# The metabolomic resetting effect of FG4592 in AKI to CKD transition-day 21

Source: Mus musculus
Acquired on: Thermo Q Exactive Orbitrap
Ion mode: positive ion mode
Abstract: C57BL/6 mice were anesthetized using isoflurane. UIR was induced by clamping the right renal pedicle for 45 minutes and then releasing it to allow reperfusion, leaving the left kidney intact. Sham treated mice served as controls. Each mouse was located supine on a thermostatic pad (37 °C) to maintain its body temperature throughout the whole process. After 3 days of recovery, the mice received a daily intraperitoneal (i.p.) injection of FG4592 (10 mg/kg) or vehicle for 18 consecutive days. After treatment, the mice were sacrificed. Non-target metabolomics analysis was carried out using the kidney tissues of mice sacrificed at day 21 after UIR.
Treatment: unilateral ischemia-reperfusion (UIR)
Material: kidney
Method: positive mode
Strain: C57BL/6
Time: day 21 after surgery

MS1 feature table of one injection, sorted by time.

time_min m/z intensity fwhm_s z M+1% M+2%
11.97 214.1 9.2e5 6 - - -
11.97 181.0 9.0e5 11 - - -
11.97 257.3 8.6e5 12 1 11 -
11.97 236.2 7.2e5 8 - - -
11.97 782.6 7.1e5 18 1 44 -
11.97 156.1 6.4e5 14 1 16 -
11.97 126.1 5.4e5 46 - - -
11.97 144.1 5.2e5 120 - - -
11.97 156.0 3.3e5 26 - - -
11.97 285.3 3.0e5 6 - - -
11.97 149.1 2.4e5 33 - - -
11.97 168.1 2.2e5 35 - - -
12.00 213.1 3.1e6 8 - - -
12.00 116.1 3.0e6 53 - - -
12.00 102.1 2.2e6 6 - - -
12.00 438.3 1.6e6 36 - - -
12.00 114.1 5.9e5 30 - - -
12.00 111.1 5.3e5 8 - - -
12.00 141.1 5.0e5 34 - - -
12.00 143.1 4.5e5 8 - - -
12.00 195.1 4.1e5 8 1 24 -
12.00 129.1 2.1e5 32 - - -
12.02 171.1 2.2e6 9 1 12 8
12.02 123.1 1.0e6 8 - - -
12.02 130.1 6.1e5 11 - - -
12.02 194.1 5.3e5 17 - - -
12.02 224.1 4.7e5 18 - - -
12.02 351.2 3.3e5 8 - - -
12.02 187.1 3.2e5 14 - - -
12.02 174.2 2.5e5 27 - - -
12.02 221.1 2.5e5 14 - - -
12.05 427.3 1.1e6 6 - - -
12.05 317.2 8.0e5 6 1 21 -
12.05 348.3 6.7e5 8 1 21 -
12.05 299.2 4.5e5 6 - - -
12.05 132.1 4.3e5 9 - - -
12.05 466.2 4.0e5 4 - - -
12.07 132.1 2.7e6 6 - - -
12.07 139.1 1.4e6 5 - - -
12.07 335.2 1.3e6 6 - - -
12.07 136.1 9.3e5 11 - - -
12.07 297.3 8.8e5 27 - - -
12.07 337.2 4.9e5 6 - - -
12.07 233.1 4.5e5 5 - - -
12.07 300.2 4.3e5 6 - - -
12.07 285.3 3.0e5 6 - - -
12.10 194.1 5.0e5 12 - - -
12.10 300.3 3.9e5 8 - - -
12.10 353.2 3.1e5 11 1 31 -
12.10 185.1 2.2e5 25 - - -
12.12 104.1 1.2e6 54 - - -
12.12 123.1 1.0e6 8 - - -
12.12 130.1 6.8e5 21 - - -
12.12 199.2 5.0e5 15 - - -
12.12 89.5 4.2e5 205 - - -
12.12 193.1 3.8e5 18 - - -
12.12 255.1 3.4e5 7 - - -
12.12 390.1 3.3e5 8 - - -
12.12 296.1 2.4e5 8 - - -
12.15 339.2 2.0e6 11 - - -
12.15 284.3 1.7e6 30 1 20 9
12.15 120.1 1.4e6 33 - - -
12.15 114.1 1.3e6 18 1 11 13
12.15 406.4 8.1e5 6 - - -
12.15 199.2 6.0e5 43 - - -
12.15 158.1 4.1e5 30 - - -
12.15 439.3 3.7e5 60 - - -
12.15 146.1 3.6e5 9 - - -
12.15 146.1 2.9e5 8 - - -
12.15 186.1 2.8e5 11 - - -
12.17 166.1 2.1e6 22 1 5 8
12.17 171.1 2.1e6 24 - - -
12.17 113.0 2.0e6 52 - - -
12.17 114.1 6.4e5 18 - - -
12.17 450.4 5.2e5 9 - - -
12.17 351.2 4.6e5 6 - - -
12.17 480.3 4.3e5 72 - - -
12.17 119.1 2.5e5 28 - - -
12.17 183.1 2.4e5 6 - - -
12.20 101.1 1.3e6 20 - - -
12.20 140.1 8.7e5 55 - - -
12.20 166.0 4.9e5 60 1 21 17
12.20 299.1 2.6e5 53 - - -
12.20 91.5 2.5e5 24 - - -
12.20 226.2 2.4e5 18 - - -
12.20 110.1 2.2e5 10 - - -
12.22 274.3 3.1e6 6 - - -
12.22 288.3 1.6e6 4 - - -
12.22 128.1 8.0e5 12 - - -
12.22 90.5 5.2e5 9 - - -
12.22 337.2 4.7e5 6 - - -
12.22 187.0 3.9e5 34 - - -
12.25 136.1 1.0e6 16 - - -
12.25 110.5 6.0e5 9 - - -
12.25 508.4 4.6e5 42 - - -
12.25 98.1 3.6e5 7 - - -
12.25 152.1 2.9e5 19 - - -
12.25 114.0 2.7e5 25 - - -
12.25 137.1 2.2e5 16 - - -
12.27 118.1 3.2e6 8 1 9 -
12.27 318.3 2.1e6 9 - - -
12.27 438.3 1.8e6 37 - - -
12.27 101.1 1.3e6 9 1 9 -
12.27 156.1 1.2e6 21 - - -
12.27 577.5 1.1e6 7 - - -
12.27 131.1 6.1e5 11 - - -
12.27 129.1 5.7e5 16 - - -
12.27 335.2 4.5e5 10 - - -
12.27 787.7 4.0e5 6 - - -
12.27 198.2 2.1e5 7 - - -
12.29 205.1 2.4e6 16 - - -
12.29 123.1 1.1e6 6 - - -
12.29 342.2 8.4e5 8 - - -
12.29 357.3 8.1e5 4 - - -
12.29 88.1 7.9e5 115 - - -
12.29 90.5 6.3e5 9 - - -
12.29 158.1 6.0e5 57 - - -
12.29 167.1 3.8e5 109 - - -
12.29 378.3 3.6e5 7 - - -
12.29 186.1 3.3e5 19 - - -
12.29 181.1 3.3e5 19 - - -
12.31 144.1 1.1e6 6 - - -
12.31 356.3 5.8e5 7 - - -
12.31 498.3 3.6e5 37 - - -
12.31 106.1 3.3e5 119 - - -
12.31 169.1 2.3e5 13 - - -
12.34 112.0 3.6e6 9 - - -
12.34 364.3 2.7e6 5 - - -
12.34 132.1 2.4e6 6 - - -
12.34 137.0 2.1e6 13 - - -
12.34 101.1 1.8e6 9 - - -
12.34 472.4 1.4e6 8 - - -
12.34 338.2 9.3e5 4 - - -
12.34 90.5 6.9e5 31 - - -
12.34 121.1 3.7e5 7 - - -
12.34 758.6 3.2e5 7 - - -
12.34 186.1 2.5e5 5 - - -
12.37 166.1 2.1e6 12 1 15 -
12.37 391.3 9.9e5 27 1 30 -
12.37 408.3 7.2e5 7 - - -
12.37 86.1 5.4e5 72 - - -
12.37 143.0 3.9e5 9 - - -
12.37 539.3 3.9e5 18 1 27 -
12.37 206.1 3.7e5 7 - - -
12.37 116.0 2.9e5 15 - - -
12.37 119.1 2.7e5 15 - - -
12.37 482.3 2.7e5 13 - - -
12.37 162.1 2.6e5 16 - - -
12.37 400.3 2.2e5 8 - - -
12.39 101.1 1.4e6 6 - - -
12.39 524.4 1.3e6 34 - - -
12.39 339.2 1.1e6 8 - - -
12.39 269.1 9.2e5 4 - - -
12.39 151.1 5.6e5 9 - - -
12.39 153.0 5.3e5 15 - - -
12.39 158.1 3.8e5 65 - - -
12.39 146.1 3.1e5 33 - - -
12.39 122.1 2.6e5 6 - - -
12.39 337.2 2.1e5 33 - - -
12.42 110.0 4.3e6 8 1 11 5
12.42 318.3 4.1e6 9 - - -
12.42 450.4 3.8e6 9 1 23 -
12.42 494.4 1.9e6 4 - - -
12.42 219.2 1.7e6 5 - - -
12.42 288.3 8.7e5 6 - - -
12.42 186.1 4.9e5 5 - - -
12.42 342.2 4.8e5 8 - - -
12.42 302.2 4.4e5 5 - - -
12.42 228.2 3.9e5 6 - - -
12.42 813.7 2.9e5 11 - - -
12.42 237.1 2.6e5 12 - - -
12.42 160.1 2.2e5 12 - - -
12.44 84.1 9.7e5 56 - - -
12.44 546.4 8.8e5 11 - - -
12.44 254.2 5.3e5 5 - - -
12.44 224.1 5.2e5 8 - - -
12.44 538.4 4.8e5 6 - - -
12.44 223.1 3.9e5 6 - - -
12.44 557.3 3.5e5 18 1 33 -
12.44 464.3 2.9e5 6 - - -
12.44 317.3 2.6e5 14 - - -
12.44 172.1 2.5e5 8 - - -
12.44 163.1 2.3e5 21 - - -
12.47 190.0 3.2e6 111 1 9 -
12.47 132.1 2.8e6 11 1 10 -
12.47 116.1 2.5e6 6 1 13 -
12.47 101.1 1.8e6 9 - - -
12.47 101.1 1.5e6 6 - - -
12.47 142.0 1.2e6 43 - - -
12.47 300.3 8.9e5 8 - - -
12.47 338.3 4.2e5 11 - - -
12.47 570.4 2.5e5 11 - - -
12.49 332.3 3.8e6 6 1 19 -
12.49 140.0 2.5e6 11 1 8 -
12.49 137.0 2.1e6 21 - - -
12.49 697.3 1.4e6 6 - - -
12.49 302.3 1.3e6 9 - - -
12.49 485.3 1.3e6 6 - - -
12.49 156.1 1.2e6 11 - - -
12.49 236.2 7.8e5 6 - - -
